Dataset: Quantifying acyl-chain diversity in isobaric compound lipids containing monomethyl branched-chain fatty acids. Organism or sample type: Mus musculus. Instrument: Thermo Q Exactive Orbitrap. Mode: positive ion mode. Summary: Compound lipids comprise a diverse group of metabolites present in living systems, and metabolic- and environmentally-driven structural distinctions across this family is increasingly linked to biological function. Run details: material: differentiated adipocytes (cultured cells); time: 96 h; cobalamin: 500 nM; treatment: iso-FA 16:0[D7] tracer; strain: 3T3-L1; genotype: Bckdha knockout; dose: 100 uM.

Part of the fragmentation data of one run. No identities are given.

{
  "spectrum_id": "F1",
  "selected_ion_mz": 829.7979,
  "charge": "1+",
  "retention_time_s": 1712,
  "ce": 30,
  "masses": [92.0091,93.0361,253.1270,390.2755,549.4791,556.5259],
  "heights": [1000,255,236,255,347,431]
}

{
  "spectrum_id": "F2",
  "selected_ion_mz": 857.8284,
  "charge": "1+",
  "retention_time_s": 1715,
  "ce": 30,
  "masses": [81.0697,92.0112,95.0852,109.1006,144.0914,244.1491,467.2694,558.5418,748.9849],
  "heights": [391,1000,394,281,264,274,334,425,359]
}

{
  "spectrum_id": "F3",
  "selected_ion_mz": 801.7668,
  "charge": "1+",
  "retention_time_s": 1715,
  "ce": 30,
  "masses": [80.0844,83.0849,88.9473,92.0108,102.1279,102.9886,140.1211],
  "heights": [793,950,820,1000,915,736,881]
}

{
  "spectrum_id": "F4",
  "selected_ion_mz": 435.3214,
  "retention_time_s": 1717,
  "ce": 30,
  "masses": [145.8551,238.1268,340.8666,363.0223],
  "heights": [789,812,1000,903]
}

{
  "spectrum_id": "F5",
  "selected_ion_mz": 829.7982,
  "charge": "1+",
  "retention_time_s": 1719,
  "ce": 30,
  "masses": [67.0539,69.0698,71.0854,81.0697,83.0852,95.0853,109.1010,131.9392,135.1174,187.1994,213.0571,245.7585,329.2471,383.7636,549.4841,556.5316,558.5442,741.3947],
  "heights": [547,590,575,938,891,1000,808,542,675,532,590,583,663,626,682,738,973,645]
}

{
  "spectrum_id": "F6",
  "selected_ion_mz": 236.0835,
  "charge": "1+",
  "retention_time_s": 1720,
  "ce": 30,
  "masses": [54.2960,54.3701,57.3511,69.2984,71.6956,88.0201,92.0095,116.2838,236.0822],
  "heights": [34,42,36,38,37,43,56,46,1000]
}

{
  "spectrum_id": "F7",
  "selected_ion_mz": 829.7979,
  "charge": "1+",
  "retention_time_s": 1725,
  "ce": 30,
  "masses": [69.0697,71.0851,83.0852,85.1010,92.0090,95.0852,97.1013,109.1009,121.1012,122.0726,334.2210,386.9469,428.9608,489.1084,549.4835,556.5305,558.5428,687.3868,794.1110],
  "heights": [313,304,436,338,596,812,493,405,431,345,353,366,383,407,926,1000,710,521,406]
}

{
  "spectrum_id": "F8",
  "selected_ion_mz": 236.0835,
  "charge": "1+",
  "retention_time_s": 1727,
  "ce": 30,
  "masses": [51.9442,67.9952,147.1753,174.1464,236.0824],
  "heights": [37,55,42,56,1000]
}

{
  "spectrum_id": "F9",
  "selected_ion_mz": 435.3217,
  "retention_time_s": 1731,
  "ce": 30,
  "masses": [58.9614,77.0437,86.0642,92.0077,140.9217,281.9423],
  "heights": [636,787,858,1000,834,790]
}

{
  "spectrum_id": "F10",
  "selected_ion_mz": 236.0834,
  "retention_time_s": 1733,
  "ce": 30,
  "masses": [54.0785,92.0086,160.9413,236.0824],
  "heights": [37,208,49,1000]
}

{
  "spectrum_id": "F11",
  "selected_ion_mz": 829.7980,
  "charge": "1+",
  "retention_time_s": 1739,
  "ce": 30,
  "masses": [68.9398,71.0854,74.0451,92.0085,168.7980,186.2268,205.8761,258.1701,406.2093,549.4852,550.6342,556.5314,626.3837],
  "heights": [368,413,417,477,384,439,453,406,500,841,447,1000,517]
}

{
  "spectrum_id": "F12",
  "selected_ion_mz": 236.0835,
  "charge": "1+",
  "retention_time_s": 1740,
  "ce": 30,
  "masses": [54.0698,69.0365,122.1123,236.0825],
  "heights": [33,38,42,1000]
}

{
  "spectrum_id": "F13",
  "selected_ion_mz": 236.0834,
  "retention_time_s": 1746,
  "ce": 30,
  "masses": [55.5549,56.3522,60.1438,68.2373,79.0803,80.1761,88.8068,96.6772,106.5562,109.0641,110.2848,189.5412,236.0823],
  "heights": [38,42,40,38,43,45,51,50,55,44,46,59,1000]
}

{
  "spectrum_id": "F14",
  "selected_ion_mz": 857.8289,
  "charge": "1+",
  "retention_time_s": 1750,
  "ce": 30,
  "masses": [59.9836,68.0609,92.0077,95.0853,103.0082,240.0090,482.0060,482.2560,558.5480,577.5140,584.5620],
  "heights": [241,267,943,393,315,302,363,345,673,1000,817]
}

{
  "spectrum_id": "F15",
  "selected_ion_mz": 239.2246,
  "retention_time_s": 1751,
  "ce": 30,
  "masses": [290.0674,483.8524,643.8013,739.2745,794.9106,936.0280,1932.8933,2734.7346],
  "heights": [583,703,713,747,936,708,1000,999]
}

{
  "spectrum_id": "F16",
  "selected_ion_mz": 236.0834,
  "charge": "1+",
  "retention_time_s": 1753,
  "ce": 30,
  "masses": [90.1215,148.0001,205.2267,236.0823],
  "heights": [45,45,48,1000]
}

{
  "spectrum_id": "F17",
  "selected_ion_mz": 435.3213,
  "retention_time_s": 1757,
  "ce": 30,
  "masses": [73.0795,92.0064,99.0061,111.1081,117.9614,148.9042,168.2111,236.2935,280.2331],
  "heights": [807,874,887,771,938,818,888,943,1000]
}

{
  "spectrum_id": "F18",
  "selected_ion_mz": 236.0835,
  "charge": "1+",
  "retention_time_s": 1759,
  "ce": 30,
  "masses": [64.2003,75.7657,78.4395,92.0086,141.4660,205.0133,236.0822],
  "heights": [44,39,42,191,39,47,1000]
}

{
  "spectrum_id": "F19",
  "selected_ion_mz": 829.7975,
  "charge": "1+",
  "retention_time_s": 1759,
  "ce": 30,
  "masses": [92.0073,134.9144,180.8949,355.3786,549.4829,556.5310,558.5439],
  "heights": [1000,283,362,346,810,676,599]
}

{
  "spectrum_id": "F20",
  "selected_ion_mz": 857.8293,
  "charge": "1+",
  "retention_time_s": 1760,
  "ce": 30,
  "masses": [66.9467,68.0165,81.0698,92.0073,95.0856,99.0219,109.1013,467.8887,577.5210,662.8061,694.6797],
  "heights": [322,366,645,1000,955,386,646,479,854,486,549]
}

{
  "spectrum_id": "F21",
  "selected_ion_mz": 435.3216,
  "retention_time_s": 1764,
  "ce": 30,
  "masses": [57.3777,80.7995,92.0085,101.3351,101.7644,124.7631,137.7369,207.0550,270.6467,396.3454],
  "heights": [668,632,1000,738,688,727,769,788,840,860]
}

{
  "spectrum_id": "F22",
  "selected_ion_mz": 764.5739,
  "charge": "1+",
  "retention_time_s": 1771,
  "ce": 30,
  "masses": [79.9046,90.9326,92.0091,102.1276,119.0461,224.8333,353.1430,506.7950,592.0646],
  "heights": [47,65,76,1000,73,54,56,66,63]
}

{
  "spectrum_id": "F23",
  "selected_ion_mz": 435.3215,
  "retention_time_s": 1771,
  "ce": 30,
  "masses": [92.0103,232.2828,249.0185,257.6548],
  "heights": [940,1000,955,946]
}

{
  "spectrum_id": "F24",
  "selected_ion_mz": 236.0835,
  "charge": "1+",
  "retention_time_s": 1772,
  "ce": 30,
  "masses": [50.1135,55.9157,77.8376,78.2816,157.4324,236.0824],
  "heights": [39,44,42,38,55,1000]
}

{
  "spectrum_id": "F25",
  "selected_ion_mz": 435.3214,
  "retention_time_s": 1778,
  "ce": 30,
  "masses": [51.1097,54.1423,55.1702,58.6101,70.4418,72.3928,88.7635,92.0079,129.6072,149.0238,179.6345,344.4613],
  "heights": [535,525,637,530,667,624,642,714,672,797,815,1000]
}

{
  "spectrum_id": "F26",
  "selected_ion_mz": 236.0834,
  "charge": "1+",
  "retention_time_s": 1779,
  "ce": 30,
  "masses": [55.8810,61.6766,73.8819,90.3326,91.4201,92.0089,105.4349,236.0820],
  "heights": [34,37,44,43,51,58,42,1000]
}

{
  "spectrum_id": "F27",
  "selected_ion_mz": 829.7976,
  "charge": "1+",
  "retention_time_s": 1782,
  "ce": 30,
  "masses": [63.0326,92.0085,95.0856,118.8391,120.8934,151.8508,170.8613,321.0412,355.8023,495.2176,549.4848,556.5306,558.5436,819.1163],
  "heights": [211,1000,295,215,238,232,245,236,295,269,613,732,429,265]
}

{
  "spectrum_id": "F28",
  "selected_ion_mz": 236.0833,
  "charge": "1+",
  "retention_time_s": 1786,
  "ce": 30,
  "masses": [54.5812,69.1966,73.6453,76.3923,89.7353,92.0102,97.6000,123.7472,174.1400,236.0823],
  "heights": [42,45,48,45,45,60,44,49,51,1000]
}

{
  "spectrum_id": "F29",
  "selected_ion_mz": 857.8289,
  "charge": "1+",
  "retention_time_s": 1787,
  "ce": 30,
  "masses": [87.0742,92.0098,584.5618,609.8859],
  "heights": [723,987,1000,770]
}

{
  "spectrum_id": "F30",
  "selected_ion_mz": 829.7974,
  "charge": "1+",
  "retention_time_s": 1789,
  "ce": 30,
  "masses": [82.5231,88.5300,91.2272,92.0095,94.3425,100.7618,101.2673,503.0120,549.4894],
  "heights": [177,179,194,1000,204,207,198,236,466]
}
